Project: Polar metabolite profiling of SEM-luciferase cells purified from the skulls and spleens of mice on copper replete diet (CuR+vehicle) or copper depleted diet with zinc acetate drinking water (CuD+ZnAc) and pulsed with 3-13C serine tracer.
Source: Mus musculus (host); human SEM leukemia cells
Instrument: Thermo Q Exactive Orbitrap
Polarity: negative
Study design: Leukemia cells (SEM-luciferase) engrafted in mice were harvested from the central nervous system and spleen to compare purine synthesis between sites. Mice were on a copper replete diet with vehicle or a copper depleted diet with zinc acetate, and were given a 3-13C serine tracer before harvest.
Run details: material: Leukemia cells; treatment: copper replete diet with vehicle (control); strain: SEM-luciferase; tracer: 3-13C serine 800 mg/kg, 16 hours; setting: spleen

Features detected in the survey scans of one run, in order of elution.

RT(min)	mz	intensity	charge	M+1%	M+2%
12.11	200.994	4.7e5	-	-	-
12.11	153.947	4.6e5	-	-	-
12.11	212.003	4.1e5	-	-	-
12.11	154.010	3.6e5	-	-	-
12.11	155.989	3.5e5	-	-	-
12.11	431.048	2.3e5	-	-	-
12.11	98.956	2.0e5	-	-	-
12.13	80.965	2.0e6	-	-	-
12.13	73.030	5.6e5	-	-	-
12.13	474.898	5.5e5	-	-	-
12.13	459.906	5.0e5	-	-	-
12.13	260.475	4.7e5	-	-	-
12.13	161.036	3.2e5	-	-	-
12.13	131.024	2.9e5	-	-	-
12.13	269.213	2.5e5	-	-	-
12.13	198.038	2.4e5	-	-	-
12.13	109.995	2.3e5	-	-	-
12.13	190.036	2.2e5	-	-	-
12.13	109.003	1.8e5	-	-	-
12.15	481.979	2.1e6	1	15	-
12.15	272.973	8.4e5	2	31	-
12.15	349.042	8.3e5	-	-	-
12.15	252.469	7.2e5	-	-	-
12.15	153.987	5.6e5	-	-	-
12.15	373.023	3.2e5	-	-	-
12.15	132.030	2.8e5	-	-	-
12.17	153.991	1.6e6	-	-	-
12.17	337.042	7.8e5	-	-	-
12.17	168.991	2.0e5	-	-	-
12.18	503.948	2.8e6	-	-	-
12.18	85.030	2.5e6	-	-	-
12.18	264.952	1.3e6	-	-	-
12.18	83.014	8.0e5	-	-	-
12.18	381.049	7.2e5	-	-	-
12.18	505.946	4.6e5	-	-	-
12.18	264.975	4.4e5	-	-	-
12.18	396.972	3.2e5	-	-	-
12.18	116.960	2.1e5	-	-	-
12.18	143.072	1.9e5	-	-	-
12.20	521.958	4.3e5	-	-	-
12.20	233.031	3.3e5	-	-	-
12.20	231.032	2.4e5	-	-	-
12.20	346.057	1.6e5	-	-	-
12.22	462.068	1.2e6	1	26	-
12.22	319.032	1.1e6	-	-	-
12.22	263.476	2.3e5	-	-	-
12.24	286.920	1.4e6	-	-	-
12.24	304.079	1.3e6	-	-	-
12.24	402.012	4.8e5	-	-	-
12.24	322.045	3.8e5	-	-	-
12.24	171.988	1.6e5	-	-	-
12.24	108.022	1.5e5	-	-	-
12.24	123.015	1.2e5	-	-	-
12.24	298.157	1.1e5	-	-	-
12.26	116.983	2.2e6	-	-	-
12.26	230.530	1.2e6	-	-	-
12.26	259.046	5.8e5	-	-	-
12.26	267.072	5.6e5	-	-	-
12.26	461.059	5.4e5	-	-	-
12.26	286.069	3.1e5	-	-	-
12.26	198.064	2.9e5	-	-	-
12.26	121.041	2.0e5	-	-	-
12.26	207.030	1.8e5	-	-	-
12.26	184.986	1.7e5	-	-	-
12.26	166.975	1.6e5	-	-	-
12.26	247.046	1.6e5	-	-	-
12.26	219.987	1.0e5	-	-	-
12.28	449.058	3.5e5	-	-	-
12.28	189.041	3.2e5	-	-	-
12.28	130.999	2.7e5	-	-	-
12.28	351.058	1.9e5	-	-	-
12.28	251.041	1.6e5	-	-	-
12.28	87.045	1.2e5	-	-	-
12.28	185.083	1.0e5	-	-	-
12.28	433.064	9.2e4	-	-	-
12.28	130.015	8.0e4	-	-	-
12.30	339.058	1.5e6	1	18	-
12.30	257.031	5.0e5	-	-	-
12.30	241.036	1.4e5	-	-	-
12.30	287.924	1.3e5	-	-	-
12.30	150.002	1.3e5	-	-	-
12.30	150.020	1.2e5	-	-	-
12.32	185.987	7.4e5	-	-	-
12.32	372.022	2.5e5	-	-	-
12.32	118.999	1.9e5	-	-	-
12.32	241.218	1.8e5	-	-	-
12.32	287.041	1.7e5	-	-	-
12.32	235.985	1.6e5	-	-	-
12.32	405.069	1.3e5	-	-	-
12.32	127.040	1.2e5	-	-	-
12.32	210.041	9.3e4	-	-	-
12.34	516.966	2.0e5	-	-	-
12.34	393.051	1.4e5	-	-	-
12.34	301.021	1.0e5	-	-	-
12.36	198.000	3.3e5	-	-	-
12.36	260.993	1.2e5	-	-	-
12.36	427.941	8.2e4	-	-	-
12.38	175.017	2.2e5	-	-	-
12.38	215.057	1.3e5	-	-	-
12.38	312.008	1.3e5	-	-	-
12.38	158.010	1.3e5	-	-	-
12.38	225.041	1.2e5	-	-	-
12.38	240.052	1.2e5	-	-	-
12.38	164.989	1.2e5	-	-	-
12.38	505.989	9.0e4	-	-	-
12.40	422.088	3.2e5	-	-	-
12.40	219.051	2.1e5	-	-	-
12.40	394.993	1.1e5	-	-	-
12.40	222.041	1.1e5	-	-	-
12.40	205.036	1.0e5	-	-	-
12.40	123.057	1.0e5	-	-	-
12.40	196.062	8.7e4	-	-	-
12.40	154.960	8.1e4	-	-	-
12.42	229.977	1.8e6	-	-	-
12.42	383.048	4.2e5	-	-	-
12.42	185.046	1.4e5	-	-	-
12.42	249.026	1.3e5	-	-	-
12.42	144.976	9.3e4	-	-	-
12.44	175.033	2.0e5	-	-	-
12.44	131.072	1.2e5	-	-	-
12.46	117.019	1.6e6	-	-	-
12.46	155.000	1.6e6	-	-	-
12.46	97.030	3.1e5	-	-	-
12.46	350.976	2.9e5	-	-	-
12.46	431.048	1.7e5	-	-	-
12.46	315.037	1.6e5	-	-	-
12.46	139.015	1.2e5	-	-	-
12.46	148.994	1.2e5	-	-	-
12.46	124.004	1.2e5	-	-	-
12.46	595.976	1.1e5	-	-	-
12.46	183.030	8.3e4	-	-	-
12.48	392.048	8.2e5	-	-	-
12.48	293.016	2.6e5	-	-	-
12.48	197.910	1.3e5	-	-	-
12.48	166.023	1.1e5	-	-	-
12.48	199.002	9.9e4	-	-	-
12.48	146.025	8.4e4	-	-	-
12.48	140.966	7.5e4	-	-	-
12.50	85.004	4.6e5	-	-	-
12.50	125.900	1.9e5	-	-	-
12.50	175.017	1.9e5	-	-	-
12.50	235.046	1.3e5	-	-	-
12.50	265.020	1.2e5	-	-	-
12.50	177.020	1.1e5	-	-	-
12.50	185.082	9.8e4	-	-	-
12.52	125.025	2.6e6	1	7	-
12.54	169.015	7.6e5	1	11	-
12.54	315.995	5.4e5	-	-	-
12.54	141.020	4.0e5	-	-	-
12.54	261.026	3.7e5	-	-	-
12.54	341.074	3.6e5	-	-	-
12.54	142.027	2.6e5	-	-	-
12.54	158.994	1.7e5	-	-	-
12.54	415.028	1.7e5	-	-	-
12.54	203.020	1.3e5	-	-	-
12.54	189.077	1.1e5	-	-	-
12.56	397.018	1.1e5	-	-	-
12.56	322.005	8.8e4	-	-	-
12.57	426.058	1.7e5	-	-	-
12.57	138.965	1.5e5	-	-	-
12.57	116.979	1.3e5	-	-	-
12.57	213.041	9.8e4	-	-	-
12.57	205.036	9.1e4	-	-	-
12.57	139.052	8.4e4	-	-	-
12.57	196.026	7.7e4	-	-	-
12.59	218.019	2.9e5	-	-	-
12.59	125.900	2.1e5	-	-	-
12.59	115.999	1.4e5	-	-	-
12.59	116.987	1.3e5	-	-	-
12.61	427.055	6.8e5	1	20	-
12.61	173.029	2.9e5	-	-	-
12.61	356.027	1.8e5	-	-	-
12.61	146.994	1.2e5	-	-	-
12.61	130.015	1.0e5	-	-	-
12.61	297.244	1.0e5	-	-	-
12.61	291.027	9.3e4	-	-	-
12.61	134.025	9.1e4	-	-	-
12.61	215.020	7.6e4	-	-	-
12.63	111.009	2.4e6	-	-	-
12.63	112.988	8.5e5	-	-	-
12.63	321.047	3.8e5	-	-	-
12.63	390.033	2.2e5	-	-	-
12.63	135.045	1.6e5	-	-	-
12.63	131.083	1.4e5	-	-	-
12.63	151.040	1.1e5	-	-	-
12.63	178.051	9.4e4	-	-	-
12.65	312.037	7.6e5	1	15	-
12.65	323.063	2.9e5	-	-	-
12.65	353.037	1.3e5	-	-	-
12.67	337.042	1.0e6	1	11	-
12.67	361.042	6.1e5	-	-	-
12.67	387.058	1.6e5	-	-	-
12.67	81.046	1.3e5	-	-	-
12.67	254.992	1.2e5	-	-	-
12.67	293.140	1.1e5	-	-	-
12.67	170.119	1.1e5	-	-	-
12.67	158.935	1.1e5	-	-	-
12.69	381.032	1.4e5	-	-	-
12.69	166.023	1.1e5	-	-	-
12.69	199.025	9.2e4	-	-	-
